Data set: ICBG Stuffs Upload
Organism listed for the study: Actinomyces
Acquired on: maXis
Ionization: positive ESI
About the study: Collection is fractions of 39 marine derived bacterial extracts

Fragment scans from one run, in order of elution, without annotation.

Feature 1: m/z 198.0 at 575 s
Product m/z	Rel. Int.
46.7	35.7
82.0	37.9
86.5	35.7
117.0	38.6
121.0	72.1
123.0	50.0
124.9	36.4
128.9	35.7
139.0	97.1
141.0	54.3
157.0	100.0
159.0	56.4
175.0	60.0
176.0	40.7

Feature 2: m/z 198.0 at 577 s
Product m/z	Rel. Int.
86.1	25.4
121.0	38.8
123.0	43.3
139.0	53.7
141.0	75.6
154.9	26.4
155.0	28.9
157.0	100.0
158.0	24.9
159.0	32.3
171.0	42.8
175.0	62.7
181.2	29.3
196.1	25.4

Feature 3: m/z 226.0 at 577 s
Product m/z	Rel. Int.
58.0	35.3
91.6	42.5
117.9	52.5
121.0	38.1
132.9	36.0
139.0	40.3
157.0	100.0
167.9	65.5
169.4	36.7
175.0	60.4
178.9	34.5
179.0	43.2
180.0	41.0
190.0	40.3

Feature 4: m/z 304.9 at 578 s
Product m/z	Rel. Int.
174.9	28.0
187.9	24.2
196.9	28.0
209.9	25.8
219.4	24.7
224.9	33.5
229.7	30.2
235.9	25.8
237.9	100.0
238.9	24.7
255.4	26.4
263.9	78.6
264.9	26.9
265.9	25.8

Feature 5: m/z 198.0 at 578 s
Product m/z	Rel. Int.
48.6	25.6
114.0	28.7
121.0	92.8
139.0	69.0
139.9	24.2
140.0	24.7
157.0	62.8
159.0	47.1
164.0	26.9
169.0	22.4
174.9	23.8
175.0	100.0
177.0	70.0
178.0	22.4

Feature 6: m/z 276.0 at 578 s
Product m/z	Rel. Int.
158.9	27.9
165.9	42.2
167.9	54.9
168.9	30.9
168.9	43.6
177.9	60.3
180.9	35.3
183.9	36.3
186.9	44.6
195.9	42.7
198.9	67.6
213.9	41.2
216.9	57.4
234.9	100.0

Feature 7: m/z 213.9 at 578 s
Product m/z	Rel. Int.
96.9	44.3
99.0	55.7
126.0	58.7
142.9	100.0
147.1	53.6
156.9	48.5
159.0	46.4
160.9	45.4
161.9	45.4
164.0	61.9
168.9	46.4
186.9	51.6
189.0	47.4
203.0	49.5

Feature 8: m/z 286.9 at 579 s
Product m/z	Rel. Int.
127.9	50.0
192.9	39.5
198.9	100.0
209.9	40.4
209.9	36.8
212.9	37.7
214.9	34.2
216.9	37.7
226.9	45.6
246.9	60.5
255.9	35.1
260.9	38.6
263.9	36.0
274.9	42.1

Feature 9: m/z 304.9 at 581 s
Product m/z	Rel. Int.
66.8	25.5
162.0	22.2
180.9	22.6
201.9	23.0
209.9	37.6
209.9	21.8
216.9	21.3
227.9	52.3
237.9	49.0
238.9	33.9
245.9	41.0
259.4	25.5
263.9	100.0
265.9	30.5

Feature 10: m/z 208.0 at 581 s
Product m/z	Rel. Int.
79.5	38.1
97.0	40.7
108.5	41.6
121.0	41.6
121.2	45.1
132.9	37.2
137.9	36.3
139.0	85.8
148.9	36.3
156.4	39.8
157.0	42.5
160.4	45.1
168.9	43.4
175.0	100.0

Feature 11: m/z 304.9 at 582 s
Product m/z	Rel. Int.
121.0	32.2
181.9	30.5
204.9	41.9
209.9	37.9
210.9	32.8
224.9	31.6
227.4	30.5
227.9	70.7
237.9	31.0
239.9	37.4
245.9	50.6
255.9	47.7
263.9	100.0
264.9	59.2

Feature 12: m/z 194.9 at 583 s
Product m/z	Rel. Int.
89.0	27.6
116.9	29.7
121.0	68.3
135.4	33.8
136.9	29.7
138.9	69.7
143.0	31.7
143.5	29.7
155.0	23.4
157.0	100.0
157.9	22.1
159.0	31.7
171.0	22.1
175.0	38.6

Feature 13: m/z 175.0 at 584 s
Product m/z	Rel. Int.
70.8	25.9
90.9	29.9
91.9	34.0
123.0	29.9
132.1	27.2
134.9	32.0
138.9	46.3
143.0	30.6
146.5	28.6
153.0	29.2
157.0	41.5
157.0	26.5
164.8	29.9
175.0	100.0

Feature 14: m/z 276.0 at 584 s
Product m/z	Rel. Int.
149.9	28.4
160.9	31.8
165.9	28.8
177.9	28.1
180.9	29.4
183.9	18.7
198.9	70.2
199.9	22.4
200.9	20.4
201.9	22.4
216.9	38.1
230.4	19.7
235.0	100.0
237.0	37.1

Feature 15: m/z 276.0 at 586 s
Product m/z	Rel. Int.
88.0	33.0
110.9	36.4
113.1	32.4
132.9	48.3
160.9	33.0
178.9	59.7
180.9	36.9
183.9	42.6
198.9	100.0
216.9	90.3
218.9	41.5
235.0	79.5
235.0	38.6
236.0	49.4

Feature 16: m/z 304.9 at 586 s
Product m/z	Rel. Int.
129.0	20.3
139.2	21.4
167.9	20.3
185.9	19.7
217.4	20.0
227.9	55.1
236.4	33.0
237.9	33.0
238.9	26.3
245.9	71.2
247.9	19.7
261.9	29.1
263.9	100.0
278.4	20.0

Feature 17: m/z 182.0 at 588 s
Product m/z	Rel. Int.
105.0	46.9
120.9	100.0
122.9	50.0
125.0	50.0
134.0	70.4
134.5	57.1
134.9	45.9
136.9	47.9
139.0	50.0
143.0	53.1
149.0	56.1
167.8	53.1
169.9	63.3
178.9	66.3

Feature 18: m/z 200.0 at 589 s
Product m/z	Rel. Int.
114.5	37.7
115.5	38.4
121.0	60.4
122.9	78.6
139.0	74.9
141.0	100.0
151.0	40.9
157.0	32.7
159.0	42.8
168.9	38.4
175.0	51.6
175.0	47.8
177.0	70.5
195.0	34.0

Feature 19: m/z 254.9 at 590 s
Product m/z	Rel. Int.
56.5	22.0
59.7	22.0
120.6	19.2
167.9	26.3
168.9	20.8
175.0	23.1
180.9	20.0
189.0	23.5
193.9	31.0
198.9	58.4
208.9	19.6
216.9	35.7
234.9	100.0
253.0	32.2

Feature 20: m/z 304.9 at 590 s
Product m/z	Rel. Int.
69.8	25.1
73.4	26.6
103.6	24.6
134.9	27.1
137.8	24.6
184.3	26.1
209.9	36.5
227.9	62.5
228.9	24.6
245.9	60.6
247.9	32.0
260.4	30.1
263.9	100.0
283.9	28.1

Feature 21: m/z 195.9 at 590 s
Product m/z	Rel. Int.
84.7	32.7
93.0	29.8
105.0	31.0
120.9	25.7
121.0	24.0
131.0	25.1
139.0	82.5
144.0	31.6
157.0	100.0
158.0	28.7
171.0	25.7
173.1	26.9
175.0	75.4
176.0	25.1

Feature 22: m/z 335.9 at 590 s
Product m/z	Rel. Int.
125.0	63.4
165.0	58.1
176.9	47.3
258.9	80.4
276.9	100.0
278.9	50.9
287.9	54.4
294.8	48.2
294.9	49.1
299.9	52.7
305.4	50.9
312.9	44.7
313.9	53.6
317.9	46.4

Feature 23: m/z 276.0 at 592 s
Product m/z	Rel. Int.
84.1	18.4
115.2	21.3
165.9	27.5
168.9	22.3
183.9	16.7
183.9	22.0
186.9	18.0
193.4	16.7
195.9	21.3
198.9	98.7
213.9	16.7
216.9	49.5
235.0	100.0
235.9	22.9

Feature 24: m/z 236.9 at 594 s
Product m/z	Rel. Int.
133.9	34.4
136.6	44.2
160.9	48.7
168.9	100.0
169.0	31.8
170.9	35.7
175.0	33.1
181.9	33.8
183.9	30.5
185.9	35.1
203.9	31.2
232.9	30.5
235.0	32.5
237.0	46.1

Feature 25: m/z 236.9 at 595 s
Product m/z	Rel. Int.
105.0	40.7
134.9	34.4
140.0	30.6
157.0	38.3
167.9	33.0
168.9	30.6
181.9	43.1
183.9	64.6
185.0	44.5
198.9	36.4
212.9	35.4
219.0	32.1
235.0	100.0
236.9	34.0

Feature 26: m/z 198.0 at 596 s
Product m/z	Rel. Int.
56.9	26.2
65.9	23.6
88.5	25.8
107.0	24.0
119.9	20.2
121.0	100.0
122.9	20.6
141.0	39.1
157.0	75.5
158.0	22.7
159.0	27.5
175.0	48.1
176.0	23.2
177.0	38.2

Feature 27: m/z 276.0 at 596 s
Product m/z	Rel. Int.
133.9	22.9
165.9	30.2
180.9	53.1
183.9	27.9
198.9	79.1
200.9	31.8
203.9	22.9
210.9	25.2
216.9	69.8
219.0	29.5
235.0	100.0
248.9	26.4
253.0	28.3
253.9	26.7

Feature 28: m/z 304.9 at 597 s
Product m/z	Rel. Int.
60.5	27.9
114.8	25.3
194.9	26.8
227.9	57.9
232.9	26.3
237.9	53.7
244.9	27.4
255.9	49.5
260.9	29.5
263.9	100.0
264.8	26.8
265.9	25.3
270.0	30.5
271.9	26.8

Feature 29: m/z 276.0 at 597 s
Product m/z	Rel. Int.
49.2	23.7
75.1	22.5
149.9	36.6
160.9	24.0
168.9	36.3
183.9	27.9
193.9	22.5
198.9	100.0
213.9	25.2
216.9	56.9
219.9	24.4
235.0	84.0
235.9	26.7
253.0	23.3

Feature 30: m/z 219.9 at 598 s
Product m/z	Rel. Int.
116.9	50.0
119.0	48.9
120.9	68.9
127.0	52.2
139.0	51.1
141.0	100.0
143.9	70.0
157.0	51.1
175.0	51.1
175.5	54.4
177.0	57.8
180.9	55.6
193.0	58.9
217.4	61.1

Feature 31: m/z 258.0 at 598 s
Product m/z	Rel. Int.
134.0	27.9
138.4	23.6
143.0	29.6
161.5	24.0
180.9	59.7
183.9	23.6
198.9	100.0
199.0	32.2
200.9	37.8
208.9	24.9
209.9	23.2
216.9	32.6
234.9	41.6
236.9	26.2

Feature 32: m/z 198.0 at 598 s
Product m/z	Rel. Int.
85.0	27.5
120.9	41.7
124.5	26.1
128.4	26.6
129.0	27.5
139.0	100.0
141.0	36.7
151.0	24.8
152.4	25.2
152.9	25.2
157.0	67.9
168.9	25.7
175.0	24.8
176.0	26.1

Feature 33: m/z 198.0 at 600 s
Product m/z	Rel. Int.
61.6	28.6
76.5	33.5
78.3	28.0
108.9	35.2
120.9	55.5
122.9	51.7
131.3	28.0
139.0	91.7
141.0	82.4
157.0	86.8
158.0	37.4
159.0	43.9
175.0	100.0
177.0	45.6
